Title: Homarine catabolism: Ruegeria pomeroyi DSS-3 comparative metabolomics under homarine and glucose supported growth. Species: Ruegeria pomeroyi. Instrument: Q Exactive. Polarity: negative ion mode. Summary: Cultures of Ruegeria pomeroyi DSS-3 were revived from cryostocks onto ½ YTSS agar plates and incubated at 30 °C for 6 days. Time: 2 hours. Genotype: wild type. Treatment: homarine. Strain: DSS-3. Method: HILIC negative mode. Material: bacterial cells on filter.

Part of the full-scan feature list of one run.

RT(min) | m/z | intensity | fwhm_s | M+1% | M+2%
9.53 | 61.9871 | 2.0e6 | 15 | - | -
9.53 | 195.0536 | 1.6e6 | 17 | 8 | 36
9.54 | 128.0342 | 7.0e5 | 18 | - | -
9.59 | 70.9448 | 7.3e5 | 21 | - | -
9.59 | 72.9419 | 5.9e5 | 38 | - | -
9.60 | 94.9238 | 8.3e5 | 7 | - | -
9.64 | 167.0202 | 5.4e6 | 16 | 5 | 1
9.64 | 92.9268 | 1.2e6 | 67 | - | -
9.64 | 75.0075 | 7.7e5 | 10 | - | -
9.64 | 312.9084 | 4.8e5 | 61 | - | -
9.70 | 96.9686 | 6.7e6 | 58 | 1 | 41
9.72 | 330.9190 | 6.7e5 | 61 | - | -
9.79 | 61.9871 | 1.5e6 | 4 | - | -
9.86 | 208.9341 | 4.5e6 | 89 | - | -
9.86 | 210.9312 | 2.0e6 | 88 | - | -
9.87 | 160.0607 | 5.6e6 | 7 | 7 | -
9.87 | 142.0500 | 1.1e6 | 7 | 6 | -
9.87 | 130.9562 | 5.7e5 | 14 | - | -
9.87 | 209.9337 | 5.0e5 | 88 | 14 | 40
9.87 | 116.0705 | 4.5e5 | 7 | - | -
9.91 | 95.9789 | 6.1e5 | 41 | - | -
9.92 | 157.0098 | 5.2e5 | 9 | 10 | -
9.92 | 169.8332 | 4.9e5 | 14 | - | -
9.95 | 83.0238 | 7.7e5 | 14 | - | -
9.97 | 286.9120 | 1.2e6 | 49 | - | -
9.97 | 95.9789 | 7.7e5 | 4 | - | -
9.97 | 288.9089 | 5.4e5 | 15 | - | -
9.98 | 75.0075 | 7.1e5 | 23 | - | -
9.98 | 81.0446 | 6.1e5 | 8 | 5 | -
10.01 | 159.0767 | 4.5e6 | 4 | - | -
10.01 | 61.9871 | 1.8e6 | 18 | - | -
10.01 | 132.8668 | 1.2e6 | 4 | - | -
10.01 | 134.8641 | 8.5e5 | 4 | - | -
10.01 | 107.0351 | 8.1e5 | 13 | - | -
10.01 | 66.0085 | 8.1e5 | 5 | - | -
10.01 | 141.0660 | 6.2e5 | 4 | - | -
10.01 | 94.9239 | 5.4e5 | 3 | - | -
10.05 | 95.9789 | 8.5e5 | 6 | - | -
10.05 | 166.0535 | 6.7e5 | 68 | - | -
10.11 | 96.9762 | 6.6e5 | 16 | - | -
10.16 | 81.0446 | 6.8e5 | 14 | 7 | -
10.24 | 96.9686 | 6.0e5 | 27 | - | -
10.25 | 61.9871 | 1.6e6 | 11 | - | -
10.28 | 128.0314 | 1.3e6 | 10 | - | -
10.30 | 95.9789 | 9.4e5 | 16 | - | -
10.32 | 80.9640 | 5.4e5 | 70 | - | -
10.33 | 83.0238 | 7.2e5 | 15 | - | -
10.33 | 109.0396 | 5.6e5 | 40 | - | -
10.35 | 96.9762 | 6.6e5 | 10 | - | -
10.37 | 174.9540 | 4.8e5 | 64 | - | -
10.38 | 61.9871 | 1.7e6 | 12 | - | -
10.38 | 75.0075 | 7.4e5 | 23 | - | -
10.40 | 81.0446 | 6.4e5 | 11 | 6 | -
10.48 | 96.9762 | 7.1e5 | 7 | - | -
10.49 | 172.9572 | 6.9e6 | 79 | 1 | -
10.49 | 154.9465 | 2.3e6 | 64 | - | -
10.49 | 232.9244 | 1.3e6 | 62 | - | -
10.49 | 95.9789 | 9.9e5 | 10 | - | -
10.53 | 61.9871 | 1.7e6 | 7 | - | -
10.55 | 310.9021 | 6.3e5 | 59 | - | -
10.64 | 61.9871 | 4.4e6 | 3 | - | -
10.71 | 61.9871 | 1.6e6 | 10 | - | -
10.71 | 81.0446 | 6.2e5 | 31 | - | -
10.76 | 95.9789 | 1.0e6 | 16 | - | -
10.79 | 106.0399 | 2.4e6 | 8 | - | -
10.81 | 288.1202 | 8.8e5 | 11 | 13 | -
10.82 | 142.0500 | 1.8e6 | 12 | 7 | -
10.82 | 98.0599 | 4.4e5 | 10 | - | -
10.86 | 173.9567 | 7.5e5 | 62 | 16 | -
10.86 | 96.9762 | 7.2e5 | 23 | - | -
10.87 | 75.0075 | 7.0e5 | 18 | - | -
10.94 | 95.9790 | 1.1e6 | 15 | - | -
10.94 | 121.0284 | 1.0e6 | 7 | - | -
10.95 | 165.0185 | 2.6e6 | 10 | 10 | -
10.98 | 96.9762 | 7.2e5 | 7 | - | -
11.03 | 80.9639 | 4.7e5 | 8 | - | -
11.06 | 95.9789 | 1.0e6 | 4 | - | -
11.06 | 313.1131 | 6.7e5 | 11 | 11 | -
11.06 | 91.0580 | 4.8e5 | 10 | - | -
11.06 | 167.0430 | 4.6e5 | 17 | - | -
11.07 | 127.0502 | 1.2e6 | 11 | 5 | -
11.09 | 145.0609 | 1.7e7 | 11 | 6 | 1
11.09 | 319.0270 | 1.7e6 | 12 | - | -
11.13 | 96.9762 | 7.8e5 | 13 | - | -
11.15 | 351.0410 | 1.5e6 | 17 | 12 | -
11.26 | 95.9789 | 1.1e6 | 11 | - | -
11.30 | 95.9789 | 1.2e6 | 9 | - | -
11.32 | 188.0558 | 8.8e5 | 13 | 8 | -
11.32 | 96.9762 | 8.1e5 | 7 | - | -
11.35 | 61.9871 | 1.5e6 | 14 | - | -
11.41 | 306.0766 | 6.1e5 | 15 | 14 | -
11.43 | 320.0111 | 1.3e6 | 25 | - | -
11.43 | 96.9762 | 8.1e5 | 6 | - | -
11.43 | 397.9884 | 5.1e5 | 29 | - | -
11.44 | 61.9871 | 1.6e6 | 6 | - | -
11.46 | 94.9794 | 2.4e7 | 182 | - | -
11.50 | 106.0399 | 2.4e6 | 8 | - | -
11.50 | 132.0557 | 5.7e5 | 8 | - | -
11.52 | 146.0449 | 9.2e7 | 17 | - | -
11.52 | 315.0811 | 1.7e6 | 20 | - | -
11.52 | 81.0446 | 6.6e5 | 120 | - | -
11.53 | 102.0548 | 1.1e7 | 17 | 5 | -
11.55 | 76.9688 | 2.4e6 | 175 | - | -
11.55 | 75.0075 | 9.6e5 | 89 | - | -
11.55 | 80.9640 | 8.0e5 | 56 | - | -
11.56 | 128.0342 | 1.3e7 | 17 | 5 | -
11.56 | 147.0483 | 5.4e6 | 16 | 13 | -
11.56 | 168.0270 | 1.1e6 | 23 | - | -
11.58 | 83.0239 | 7.3e5 | 9 | - | -
11.58 | 109.0395 | 6.3e5 | 20 | - | -
11.72 | 95.9789 | 1.3e6 | 21 | - | -
11.75 | 96.9762 | 8.2e5 | 19 | - | -
11.75 | 500.2024 | 4.6e5 | 14 | - | -
11.80 | 107.0351 | 8.8e5 | 4 | - | -
11.82 | 95.9790 | 1.2e6 | 15 | - | -
11.85 | 343.9949 | 5.1e5 | 13 | 16 | -
11.87 | 353.1493 | 3.5e6 | 13 | - | -
11.87 | 352.1459 | 4.7e5 | 13 | - | -
11.93 | 115.0389 | 1.3e6 | 12 | 7 | -
11.98 | 132.0292 | 2.1e6 | 17 | 5 | -
12.01 | 147.0289 | 4.6e5 | 33 | - | -
12.04 | 96.9762 | 7.7e5 | 8 | - | -
12.04 | 174.0401 | 6.0e5 | 13 | 8 | -
12.04 | 174.9540 | 5.6e5 | 66 | - | -
12.06 | 61.9871 | 1.5e6 | 39 | - | -
12.06 | 173.9568 | 8.1e5 | 62 | - | -
12.08 | 172.9572 | 7.7e6 | 70 | - | -
12.09 | 96.9762 | 7.9e5 | 8 | - | -
12.11 | 95.9790 | 1.2e6 | 8 | - | -
12.13 | 274.1046 | 4.4e5 | 13 | 11 | -
12.14 | 232.9244 | 1.4e6 | 55 | - | -
12.16 | 154.9465 | 2.6e6 | 63 | - | -
12.16 | 310.9022 | 5.9e5 | 54 | 24 | -
12.21 | 61.9871 | 1.6e6 | 8 | - | -
12.21 | 96.9762 | 8.3e5 | 14 | - | -
12.22 | 121.0433 | 6.1e6 | 10 | 5 | 1
12.22 | 83.0239 | 6.4e5 | 35 | - | -
12.24 | 95.9790 | 1.2e6 | 19 | - | -
12.24 | 117.0182 | 1.1e6 | 9 | 5 | -
12.31 | 171.0153 | 8.4e5 | 11 | - | -
12.36 | 107.0351 | 7.3e5 | 8 | - | -
12.37 | 61.9871 | 1.5e6 | 78 | - | -
12.39 | 145.0133 | 2.8e6 | 10 | 5 | -
12.39 | 101.0232 | 8.5e5 | 10 | - | -
12.44 | 96.9762 | 6.5e5 | 6 | - | -
12.50 | 95.9789 | 9.3e5 | 7 | - | -
12.56 | 96.9762 | 5.9e5 | 12 | - | -
12.64 | 106.0399 | 1.5e6 | 22 | - | -
12.69 | 353.1493 | 3.4e6 | 13 | - | -
12.79 | 165.0185 | 1.0e6 | 9 | 9 | -
12.79 | 95.9789 | 8.2e5 | 6 | - | -
12.87 | 133.0132 | 3.4e6 | 11 | 4 | 1
13.10 | 81.0446 | 5.0e5 | 12 | - | -
13.20 | 106.0399 | 1.2e6 | 17 | - | -
13.22 | 81.0446 | 5.1e5 | 32 | 5 | -
13.25 | 95.9790 | 6.9e5 | 12 | - | -
13.59 | 171.9905 | 5.5e5 | 10 | - | -
13.69 | 61.9871 | 1.9e6 | 9 | - | -
13.69 | 107.0351 | 6.9e5 | 16 | - | -
13.71 | 83.0238 | 6.7e5 | 8 | - | -
13.81 | 61.9871 | 5.9e6 | 4 | - | -
13.81 | 66.0085 | 3.3e6 | 6 | - | -
13.81 | 116.9274 | 7.6e5 | 4 | - | -
13.89 | 270.9254 | 6.6e5 | 7 | - | -
13.89 | 252.9147 | 5.8e5 | 7 | - | -
13.91 | 83.0239 | 7.3e5 | 18 | - | -
13.92 | 174.9367 | 2.4e6 | 9 | - | -
13.94 | 76.9688 | 8.4e5 | 14 | - | -
14.02 | 95.9830 | 4.1e6 | 9 | - | -
14.02 | 138.9697 | 5.4e5 | 10 | 19 | -
14.04 | 140.9764 | 7.2e6 | 9 | - | -
14.13 | 61.9952 | 7.1e6 | 267 | - | -
14.13 | 118.9409 | 1.0e6 | 21 | - | -
14.13 | 96.9763 | 5.7e5 | 18 | - | -
14.16 | 81.0446 | 6.8e5 | 105 | - | -
14.17 | 96.9589 | 3.8e8 | 12 | 0 | 5
14.17 | 194.9269 | 5.6e7 | 12 | 0 | 9
14.17 | 97.9582 | 3.1e6 | 11 | - | -
14.17 | 216.9090 | 1.8e6 | 12 | - | -
14.17 | 79.9561 | 1.4e6 | 12 | - | -
14.17 | 176.9162 | 6.4e5 | 10 | - | -
14.19 | 195.9264 | 9.0e5 | 12 | - | -
14.22 | 128.0342 | 7.6e5 | 31 | - | -
14.22 | 61.0007 | 4.8e5 | 26 | - | -
14.23 | 109.0396 | 1.1e6 | 6 | - | -
14.23 | 107.0351 | 1.0e6 | 8 | - | -
14.23 | 88.9868 | 1.0e6 | 22 | - | -
14.23 | 83.0239 | 9.8e5 | 9 | - | -
14.23 | 61.9960 | 8.4e5 | 34 | - | -
14.23 | 145.0510 | 4.9e5 | 16 | - | -
14.23 | 91.0289 | 4.7e5 | 9 | - | -
14.25 | 132.0557 | 6.0e5 | 39 | - | -
14.27 | 62.9961 | 5.5e6 | 897 | - | -
14.27 | 80.9640 | 5.3e5 | 113 | - | -
14.27 | 88.0028 | 5.1e5 | 25 | - | -
14.28 | 121.0433 | 5.9e5 | 14 | - | -
14.39 | 270.9254 | 4.4e5 | 7 | - | -
14.40 | 191.0191 | 1.6e6 | 7 | 8 | -
14.43 | 61.9871 | 1.2e6 | 205 | - | -
14.69 | 172.9572 | 1.7e6 | 184 | - | -
